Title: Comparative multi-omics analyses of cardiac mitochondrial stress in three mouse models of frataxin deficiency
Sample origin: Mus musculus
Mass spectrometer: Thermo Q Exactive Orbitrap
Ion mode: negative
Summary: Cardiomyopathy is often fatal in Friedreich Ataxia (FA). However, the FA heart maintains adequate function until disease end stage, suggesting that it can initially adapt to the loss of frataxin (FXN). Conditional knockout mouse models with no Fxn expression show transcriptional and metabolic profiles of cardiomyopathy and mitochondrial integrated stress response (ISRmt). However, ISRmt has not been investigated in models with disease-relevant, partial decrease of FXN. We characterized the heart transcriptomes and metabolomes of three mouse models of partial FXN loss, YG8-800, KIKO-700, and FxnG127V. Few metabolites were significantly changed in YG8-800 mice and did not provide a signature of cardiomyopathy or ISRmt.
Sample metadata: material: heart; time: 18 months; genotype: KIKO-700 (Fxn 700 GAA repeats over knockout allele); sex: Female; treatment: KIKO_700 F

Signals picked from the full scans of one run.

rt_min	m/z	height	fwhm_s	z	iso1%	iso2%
10.93	165.040	3.1e6	13	1	5	-
10.93	101.024	4.5e5	47	-	-	-
10.93	78.919	4.1e5	12	-	-	-
10.95	74.025	6.3e6	9	-	-	-
10.95	104.035	5.1e6	8	1	4	1
10.95	80.917	4.1e5	13	-	-	-
10.95	210.065	3.6e5	7	-	-	-
10.95	133.052	2.6e5	181	-	-	-
10.95	305.045	2.4e5	22	-	-	-
10.97	174.088	2.1e6	17	1	6	-
10.97	117.019	1.4e6	71	-	-	-
10.97	98.967	7.8e5	20	-	-	-
10.97	131.082	6.1e5	6	-	-	-
10.97	424.033	5.5e5	7	1	14	-
10.97	87.009	5.2e5	68	1	5	-
10.97	145.014	4.0e5	26	1	6	-
10.97	161.009	1.7e5	20	-	-	-
10.97	256.012	1.6e5	7	-	-	-
10.99	88.004	1.1e6	52	-	-	-
10.99	471.070	3.5e5	7	1	15	-
10.99	360.087	3.3e5	12	1	17	-
10.99	404.014	3.3e5	10	1	11	27
11.01	425.982	2.7e5	7	-	-	-
11.01	427.979	2.6e5	7	-	-	-
11.01	521.151	1.8e5	13	1	16	-
11.01	715.100	1.6e5	16	-	-	-
11.01	444.033	1.5e5	13	-	-	-
11.05	131.082	5.5e5	12	1	6	-
11.05	126.031	5.3e5	144	-	-	-
11.07	664.117	5.9e6	13	1	23	6
11.07	693.118	4.3e6	13	1	24	6
11.07	346.038	2.6e5	13	-	-	-
11.07	538.082	2.5e5	12	1	24	-
11.07	73.794	2.5e5	12	-	-	-
11.07	77.016	1.8e5	11	-	-	-
11.11	346.055	4.6e7	13	1	11	2
11.15	89.024	6.9e6	13	-	-	-
11.15	428.058	1.8e5	13	1	11	-
11.15	529.121	1.6e5	10	1	19	-
11.19	242.080	1.3e6	13	1	8	-
11.19	286.060	8.2e5	15	1	9	-
11.21	168.043	7.0e5	12	1	6	-
11.23	653.139	1.5e6	11	1	24	7
11.23	122.025	2.4e5	10	-	-	-
11.23	92.975	1.8e5	385	-	-	-
11.28	89.024	5.7e6	7	-	-	-
11.28	155.002	3.0e5	24	-	-	-
11.28	133.052	2.6e5	384	-	-	-
11.32	306.076	1.5e7	15	1	11	5
11.32	149.994	4.0e6	80	-	-	-
11.32	613.159	3.5e5	10	1	26	9
11.34	328.058	3.2e5	16	1	10	-
11.34	431.090	1.7e5	13	1	17	-
11.36	130.087	3.6e5	23	-	-	-
11.36	131.035	3.1e5	356	-	-	-
11.38	116.035	6.1e5	114	-	-	-
11.38	101.024	4.7e5	20	-	-	-
11.38	122.025	2.7e5	21	-	-	-
11.40	195.051	1.2e6	15	1	6	2
11.40	324.093	6.7e5	15	1	13	-
11.40	175.025	2.1e5	10	-	-	-
11.46	146.046	8.2e7	6	1	6	1
11.46	88.040	6.7e5	5	-	-	-
11.50	102.056	2.1e6	12	1	5	-
11.50	141.017	1.0e6	5	-	-	-
11.50	196.028	9.9e5	12	1	6	5
11.50	146.041	5.5e5	11	-	-	-
11.50	147.043	3.2e5	12	-	-	-
11.50	228.049	1.7e5	15	-	-	-
11.52	128.035	1.0e7	67	1	5	-
11.52	315.081	1.2e6	11	1	11	2
11.52	146.040	6.1e5	12	-	-	-
11.52	145.999	2.5e5	12	-	-	-
11.52	682.127	2.2e5	13	1	26	15
11.52	168.027	1.8e5	15	-	-	-
11.52	331.046	1.6e5	11	-	-	-
11.54	286.060	1.1e6	11	1	8	-
11.54	337.063	3.1e5	10	1	13	-
11.56	88.004	1.1e6	26	-	-	-
11.56	133.034	2.3e5	6	-	-	-
11.58	101.024	5.4e5	11	-	-	-
11.58	272.054	3.4e5	11	1	9	-
11.58	766.106	2.5e5	16	1	26	11
11.60	147.030	7.7e5	33	-	-	-
11.60	130.087	3.6e5	39	-	-	-
11.60	155.001	3.0e5	17	-	-	-
11.60	229.083	2.1e5	15	-	-	-
11.62	382.550	1.2e6	16	2	25	-
11.62	301.065	3.8e5	6	1	10	-
11.62	218.067	1.8e5	15	-	-	-
11.64	89.024	6.0e6	14	-	-	-
11.64	127.015	2.7e5	92	-	-	-
11.66	165.019	2.0e6	16	1	9	-
11.66	121.029	6.6e5	27	1	9	-
11.66	101.024	5.4e5	9	-	-	-
11.66	132.024	3.0e5	14	-	-	-
11.68	547.121	3.0e5	11	1	20	-
11.70	115.004	7.5e5	15	1	4	-
11.70	129.039	4.4e5	76	-	-	-
11.70	620.136	1.8e5	11	1	24	-
11.73	132.030	5.6e7	16	1	5	1
11.73	151.015	1.0e6	42	-	-	-
11.73	114.019	5.2e5	24	1	6	-
11.73	253.050	2.0e5	12	-	-	-
11.73	133.027	2.0e5	15	-	-	-
11.75	88.040	1.1e6	29	-	-	-
11.77	287.049	1.2e6	14	1	10	2
11.79	109.004	2.5e6	68	-	-	-
11.79	442.069	1.7e5	13	1	13	-
11.81	155.002	2.8e5	16	-	-	-
11.83	188.056	1.9e5	13	1	8	-
11.85	214.033	1.5e5	16	-	-	-
11.87	145.050	2.1e5	20	1	8	-
11.87	105.960	1.7e5	310	-	-	-
11.87	247.049	1.5e5	14	-	-	-
11.89	141.017	1.3e6	64	-	-	-
11.89	147.030	8.6e5	21	-	-	-
11.89	161.045	2.6e5	11	-	-	-
11.89	204.051	1.8e5	8	-	-	-
11.92	179.056	2.0e6	18	1	6	2
11.92	382.100	3.7e5	8	1	15	-
11.92	215.033	2.9e5	8	1	6	27
11.92	200.056	1.5e5	9	-	-	-
11.94	239.077	2.9e6	16	1	10	2
11.94	304.044	6.1e5	6	1	7	-
11.94	248.983	2.0e5	6	-	-	-
11.96	89.024	5.4e6	23	-	-	-
11.96	253.009	2.5e5	19	-	-	-
11.96	78.959	2.3e5	5	-	-	-
11.96	554.113	1.8e5	6	-	-	-
11.98	402.986	2.5e5	13	1	9	-
11.98	365.001	2.4e5	15	-	-	-
12.02	343.020	1.1e7	11	1	7	2
12.02	270.932	6.3e5	15	-	-	-
12.02	515.033	5.8e5	10	1	10	4
12.02	537.015	2.2e5	13	1	10	-
12.02	347.038	2.0e5	10	1	13	-
12.04	171.006	2.3e7	14	1	3	1
12.04	140.012	2.0e6	15	-	-	-
12.04	229.012	1.7e6	14	1	5	2
12.04	401.025	8.3e5	11	1	12	4
12.04	175.024	4.8e5	15	1	7	-
12.06	117.019	1.3e6	25	-	-	-
12.06	88.040	5.5e5	6	-	-	-
12.06	78.959	3.2e5	22	-	-	-
12.06	122.025	2.7e5	23	-	-	-
12.10	346.054	1.2e6	13	1	11	2
12.10	88.004	1.0e6	13	-	-	-
12.10	312.025	1.8e5	14	-	-	-
12.13	89.024	5.0e6	5	-	-	-
12.13	558.064	8.9e5	14	1	19	4
12.13	131.035	3.4e5	369	-	-	-
12.13	135.971	3.1e5	63	-	-	-
12.13	155.002	2.7e5	17	-	-	-
12.15	174.040	6.8e6	9	1	7	1
12.15	88.040	5.4e5	19	-	-	-
12.17	363.033	9.0e5	22	1	10	3
12.17	381.044	4.5e5	20	-	-	-
12.17	495.042	1.5e5	8	1	18	-
12.19	382.041	1.5e5	8	-	-	-
12.23	156.030	1.8e5	392	-	-	-
12.23	218.030	1.7e5	51	1	8	-
12.25	89.024	5.1e6	13	-	-	-
12.25	210.028	1.9e6	12	1	4	1
12.25	88.004	1.1e6	12	-	-	-
12.25	323.028	4.4e5	14	1	10	-
12.25	192.018	1.9e5	13	-	-	-
12.28	303.032	1.6e5	15	-	-	-
12.30	255.075	3.9e5	15	1	7	-
12.30	232.010	1.7e5	12	-	-	-
12.32	426.022	1.2e6	18	1	11	3
12.36	191.020	3.4e6	19	1	7	1
12.36	147.030	3.2e6	30	1	6	1
12.36	129.019	2.4e6	22	1	6	1
12.36	117.019	1.9e6	13	-	-	-
12.36	87.009	6.3e5	62	-	-	-
12.36	101.024	6.1e5	43	-	-	-
12.36	383.046	3.6e5	15	1	19	-
12.36	112.999	3.6e5	56	1	4	-
12.38	209.030	1.0e6	18	-	-	-
12.38	243.027	6.4e5	14	1	8	-
12.38	239.034	5.3e5	14	1	7	-
12.38	401.057	5.0e5	14	1	15	4
12.38	130.087	3.5e5	62	-	-	-
12.40	89.024	4.2e6	9	-	-	-
12.40	606.074	1.1e6	14	1	19	5
12.40	419.068	2.8e5	14	1	13	-
12.40	333.059	2.2e5	11	1	11	-
12.40	302.533	2.0e5	11	-	-	-
12.43	155.002	2.8e5	57	-	-	-
12.45	88.004	1.1e6	6	-	-	-
12.45	75.009	7.0e5	90	-	-	-
12.45	445.052	4.6e5	13	1	13	3
12.45	122.025	2.4e5	8	-	-	-
12.45	421.039	1.7e5	6	-	-	-
12.47	96.969	3.9e6	4	-	-	-
12.47	347.039	3.4e6	14	1	11	2
12.47	135.030	2.8e5	17	-	-	-
12.49	109.004	2.1e6	11	-	-	-
12.49	224.023	8.9e5	8	1	6	5
12.49	288.996	4.3e5	6	-	-	-
12.49	307.007	3.5e5	6	-	-	-
12.49	298.024	1.7e5	8	-	-	-
12.51	128.035	4.7e6	11	-	-	-
12.51	88.004	1.0e6	5	1	3	-
12.51	110.025	3.2e5	91	1	6	-
12.51	117.053	1.9e5	10	-	-	-
12.53	73.029	1.9e6	6	1	4	-
12.53	78.959	1.9e6	5	-	-	-
12.53	268.983	2.9e5	12	-	-	-
12.55	117.019	7.9e7	7	1	5	1
12.55	229.012	1.2e6	14	1	5	-
12.55	445.016	1.2e6	10	1	12	3
12.55	99.009	1.1e6	7	-	-	-
12.55	326.988	7.9e5	12	1	7	3
12.55	96.966	2.3e5	9	-	-	-
12.55	542.993	1.5e5	12	1	17	-
12.57	194.936	2.3e5	7	-	-	-
12.59	96.969	3.6e7	15	1	0	1
12.59	176.936	1.2e7	15	1	0	2
12.59	73.029	2.1e6	6	1	4	-
12.59	214.996	1.1e6	13	1	5	-
12.59	75.009	6.7e5	6	-	-	-
12.59	117.024	5.5e5	16	-	-	-
12.59	174.947	2.3e5	19	-	-	-
12.61	194.946	3.4e7	16	1	0	2
12.61	292.923	9.0e6	18	1	0	3
12.61	128.035	5.0e6	171	-	-	-
12.61	414.845	6.6e5	18	1	6	-
12.61	116.035	5.9e5	5	-	-	-
12.61	117.016	5.9e5	12	-	-	-
12.61	117.023	5.0e5	16	-	-	-
12.61	132.946	4.5e5	10	-	-	-
12.61	488.877	4.2e5	16	-	-	-
12.61	116.986	2.8e5	5	-	-	-
12.61	156.991	1.7e5	18	-	-	-
12.61	334.879	1.6e5	32	-	-	-
12.61	684.830	1.5e5	13	-	-	-
12.63	390.900	1.5e6	18	-	-	-
12.63	512.822	8.7e5	18	1	5	4
12.63	138.019	2.3e5	386	-	-	-
12.63	586.853	2.2e5	15	-	-	-
12.63	610.798	1.8e5	22	-	-	-
12.65	89.024	5.0e6	14	-	-	-
12.65	194.939	2.0e5	10	-	-	-
12.74	119.035	2.7e6	299	-	-	-
12.74	88.004	1.1e6	20	-	-	-
12.74	88.040	5.0e5	44	-	-	-
12.74	124.007	3.3e5	8	-	-	-
12.76	314.905	5.8e5	40	-	-	-
12.76	510.859	2.0e5	28	-	-	-
12.78	412.882	6.6e5	32	-	-	-
12.78	356.999	2.7e5	21	1	8	-
12.80	96.969	1.4e7	12	-	-	-
12.80	259.022	4.6e5	21	1	7	-
12.80	74.025	2.6e5	282	-	-	-
12.83	149.994	3.6e6	240	-	-	-
12.83	109.004	2.3e6	209	-	-	-
12.83	151.015	9.5e5	255	-	-	-
12.83	135.945	1.8e5	23	-	-	-
12.85	89.024	4.4e6	7	-	-	-
12.85	116.035	6.0e5	294	-	-	-
12.85	122.025	2.8e5	25	-	-	-
12.87	135.030	3.2e5	21	-	-	-
12.89	196.895	7.1e5	22	-	-	-
12.94	207.014	2.3e5	18	-	-	-
13.00	216.928	3.3e5	42	-	-	-
13.00	103.004	2.6e5	14	-	-	-
13.07	115.004	1.4e6	5	-	-	-
13.09	88.004	9.9e5	13	-	-	-
13.18	133.009	4.5e5	12	-	-	-
13.18	230.991	2.7e5	17	-	-	-
13.18	252.973	2.1e5	15	-	-	-
13.20	275.021	1.4e6	13	1	8	3
13.22	133.014	6.4e7	17	1	0	1
13.22	89.024	4.5e6	18	-	-	-
13.22	134.017	3.0e6	17	1	2	1
13.22	88.004	1.1e6	12	-	-	-
13.22	87.009	4.6e5	262	-	-	-
13.22	114.019	2.4e5	10	-	-	-
13.22	129.039	2.3e5	262	-	-	-
13.24	274.025	3.1e5	12	-	-	-
13.24	308.992	2.6e5	10	-	-	-
13.26	122.025	2.8e5	19	-	-	-
13.28	115.004	4.4e6	22	1	5	1
13.28	71.014	2.7e5	22	-	-	-
13.30	362.050	1.3e6	16	1	10	2
13.30	133.021	1.5e5	19	-	-	-
13.37	565.047	5.7e5	14	1	18	5
13.41	89.024	4.1e6	13	-	-	-
13.43	259.022	1.2e6	18	1	7	2
13.43	147.030	4.1e5	258	-	-	-
13.43	356.999	3.9e5	17	1	6	-
13.46	122.025	2.7e5	9	-	-	-
13.48	96.969	2.2e6	24	-	-	-
13.48	105.019	2.7e5	296	-	-	-
13.50	155.002	2.4e5	26	-	-	-
13.52	165.019	1.5e5	20	1	8	-
13.57	178.972	2.6e5	118	-	-	-
13.63	124.007	1.1e6	5	-	-	-
13.63	130.087	3.3e5	260	-	-	-
13.68	135.030	3.7e6	26	-	-	-
13.68	207.014	1.6e6	22	1	6	2
13.70	152.986	1.6e5	18	-	-	-
13.72	89.024	4.1e6	16	-	-	-
13.72	141.017	1.4e6	28	-	-	-
13.72	88.004	1.1e6	26	-	-	-
13.74	136.033	1.6e5	25	-	-	-
13.76	89.024	3.9e6	4	-	-	-
13.76	122.025	2.8e5	18	-	-	-
13.79	88.004	1.0e6	6	-	-	-
13.83	89.024	4.0e6	6	-	-	-
13.83	611.144	1.4e6	14	1	24	10
13.83	305.068	1.4e6	14	2	23	-
13.83	141.017	1.3e6	6	-	-	-
13.85	112.986	8.0e5	305	-	-	-
13.85	124.007	6.4e5	6	-	-	-
13.87	117.019	2.2e6	179	-	-	-
13.87	191.020	4.3e5	58	1	8	-
13.87	155.002	2.6e5	10	-	-	-
13.87	633.126	1.6e5	17	1	27	11
13.98	89.024	3.8e6	15	-	-	-
13.98	112.052	1.3e6	69	-	-	-
14.16	332.030	6.0e5	17	2	21	-
14.18	665.068	3.2e5	16	1	20	8
14.25	89.024	3.8e6	32	-	-	-
14.25	155.002	2.4e5	21	-	-	-
14.29	289.068	7.1e5	13	1	11	2
14.29	271.057	2.0e5	13	1	14	-
14.34	194.906	1.5e5	31	-	-	-
14.41	88.988	4.3e5	17	-	-	-
14.41	387.035	3.0e5	7	-	-	-
14.47	194.936	2.6e5	23	-	-	-
14.47	371.538	1.9e5	17	2	28	-
14.49	96.960	3.6e6	9	-	-	-
14.49	155.002	2.7e5	38	-	-	-
14.52	98.956	2.8e5	16	-	-	-
14.52	535.084	1.5e5	25	2	41	-
14.54	194.927	9.4e6	15	-	-	-
14.54	196.923	8.1e5	15	-	-	-
14.54	195.927	1.5e5	15	-	-	-
14.56	96.960	3.8e6	12	-	-	-
14.56	336.016	7.3e5	16	1	10	4
14.56	216.909	6.9e5	17	-	-	-
14.56	433.983	1.5e5	13	1	10	-
14.58	196.931	1.5e5	15	-	-	-
14.61	204.999	4.2e5	24	-	-	-
14.61	302.966	3.0e5	17	1	8	6
14.63	122.025	2.8e5	62	-	-	-
14.67	174.937	1.5e5	23	-	-	-
14.67	216.918	1.5e5	25	-	-	-
14.72	138.971	2.8e5	12	-	-	-
14.83	96.969	9.6e5	163	-	-	-
14.92	178.973	2.4e5	174	-	-	-
14.99	173.009	7.8e5	18	1	7	-
15.01	89.024	3.7e6	24	-	-	-
15.01	88.004	1.0e6	34	-	-	-
15.01	129.019	7.4e5	87	-	-	-
15.03	111.009	3.4e5	38	1	8	-
15.06	191.020	7.8e6	27	1	6	1
15.10	155.002	2.5e5	13	-	-	-
15.15	112.052	1.1e6	34	-	-	-
15.17	217.003	3.4e5	287	-	-	-
15.21	89.024	3.7e6	12	-	-	-
15.21	155.002	2.6e5	12	-	-	-
15.24	88.004	1.0e6	26	-	-	-
15.24	101.024	5.0e5	89	-	-	-
15.24	122.025	3.1e5	24	-	-	-
15.26	89.024	3.6e6	5	-	-	-
15.30	230.530	7.5e5	16	2	14	-
15.30	462.067	5.2e5	16	1	16	3
15.44	89.024	3.2e6	5	-	-	-
15.60	101.024	5.0e5	14	-	-	-
15.60	155.002	2.5e5	34	1	20	-
15.80	145.098	1.3e6	23	1	7	-
15.91	112.052	1.1e6	65	-	-	-
15.94	89.024	3.6e6	110	-	-	-
15.94	129.019	5.4e5	79	-	-	-
15.94	101.024	5.2e5	42	-	-	-
15.94	122.025	3.1e5	14	-	-	-
16.00	155.002	2.6e5	41	-	-	-
16.16	122.025	3.0e5	9	-	-	-
16.30	173.104	1.0e6	26	1	6	-
16.30	122.025	3.2e5	8	-	-	-
16.32	88.004	1.0e6	118	-	-	-
16.59	195.906	1.6e5	80	-	-	-
16.61	101.024	5.0e5	23	-	-	-
16.63	194.906	9.9e5	80	-	-	-
16.66	122.025	3.3e5	20	-	-	-
16.66	155.002	2.5e5	18	-	-	-
16.77	112.052	1.0e6	49	-	-	-
16.91	101.024	5.1e5	16	-	-	-
16.91	129.019	4.9e5	49	-	-	-
16.91	122.025	3.3e5	11	-	-	-
17.02	117.019	1.7e6	49	-	-	-
17.02	122.025	3.3e5	11	-	-	-
17.04	124.040	2.3e5	365	-	-	-
17.09	134.895	8.6e5	76	-	-	-
17.09	136.892	2.8e5	75	-	-	-
17.14	116.928	1.2e6	80	-	-	-
